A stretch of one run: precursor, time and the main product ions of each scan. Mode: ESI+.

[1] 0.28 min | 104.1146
102.1003:100

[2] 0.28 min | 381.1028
96.9958:67 125.0191:67 168.9772:57 198.0931:66 200.0501:60 203.0495:100 206.0338:88 252.0201:83 275.1126:60 289.0198:82 321.9960:84 342.0870:74 343.0705:58 344.4099:69 345.0713:64 346.1664:81 363.0174:57 379.1985:57

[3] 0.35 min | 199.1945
98.0589:58 110.9781:63 111.0200:58 114.0749:41 114.0898:47 120.0211:53 138.0519:51 141.1343:42 142.1255:46 145.9792:34 146.0177:44 149.0124:15 154.9988:41 155.0277:100 160.1362:54 179.0832:44 182.1324:47 186.9604:50

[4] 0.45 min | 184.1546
91.0510:58 116.0708:53 119.0509:44 121.1048:52 126.0981:54 130.0596:59 137.1135:59 140.0441:52 141.9558:53 142.1195:49 146.1173:100 147.0294:71 161.9985:69 165.0529:41 165.0932:57 165.1111:51 175.1476:58 182.0864:63

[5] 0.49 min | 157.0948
85.9611:59 94.8866:60 97.0662:48 103.0231:64 110.0679:60 111.0221:71 111.0619:63 112.0351:79 112.0814:68 131.0032:75 141.0539:100 142.0934:59 148.0495:67 155.0458:61

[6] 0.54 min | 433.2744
113.0739:20 127.1149:19 135.9671:19 157.0746:28 206.1474:15 209.9132:17 225.7686:16 226.0722:52 228.1221:100 229.1325:25 229.1589:17 230.1252:20 241.1185:22 263.0219:21 270.1506:15 341.8401:18 395.1185:16 431.2001:17

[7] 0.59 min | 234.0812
106.8886:90 130.9987:60 134.1170:85 135.1237:92 142.0531:65 161.1309:78 162.9930:57 174.0643:92 177.0014:68 187.1509:75 191.0010:82 191.9759:88 192.9776:70 200.9826:72 216.0614:100 216.1567:80 217.1107:80 234.0847:82

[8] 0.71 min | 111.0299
94.0182:100 98.5127:82

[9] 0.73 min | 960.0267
189.0752:60 227.0802:71 369.1165:62 565.0302:67 621.3600:53 669.9773:73 692.1216:60 772.0082:98 794.4526:100 820.8637:56 826.9072:71 830.5565:47 838.3806:60 854.8950:65 890.9237:55 922.7566:58 932.0411:89 957.9982:62

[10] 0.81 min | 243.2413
93.8967:87 101.0591:62 111.0200:90 121.0720:65 131.0829:56 160.1245:87 166.1150:63 183.1002:75 195.0709:71 215.1379:70 221.0184:57 223.1299:51 224.0673:100 224.1387:32 225.1141:54 227.1580:46 241.0936:63

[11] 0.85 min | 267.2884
97.1035:20 108.0459:27 120.0668:28 131.0078:24 137.0622:16 141.0114:11 142.9439:28 149.0148:23 151.0820:25 161.1334:24 188.0722:100 207.0711:29 209.1151:16 250.1631:18 254.1068:18

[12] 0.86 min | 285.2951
137.0575:100 164.9781:71 167.1116:88 174.9922:71 178.9846:73 182.9952:69 183.1190:92 193.9939:63 223.2399:88 225.1409:61 227.0741:71 239.0202:82 243.2471:94 265.2566:71 267.1398:67 269.2092:63 283.0710:65 283.1648:84

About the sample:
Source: Homo sapiens
Acquired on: maXis
Sample: clinical group: healthy; material: skin swab; method: electrospray ionization (positive), C18 reverse phase, maXis Impact; extract: ethanol-water (1:1)
Data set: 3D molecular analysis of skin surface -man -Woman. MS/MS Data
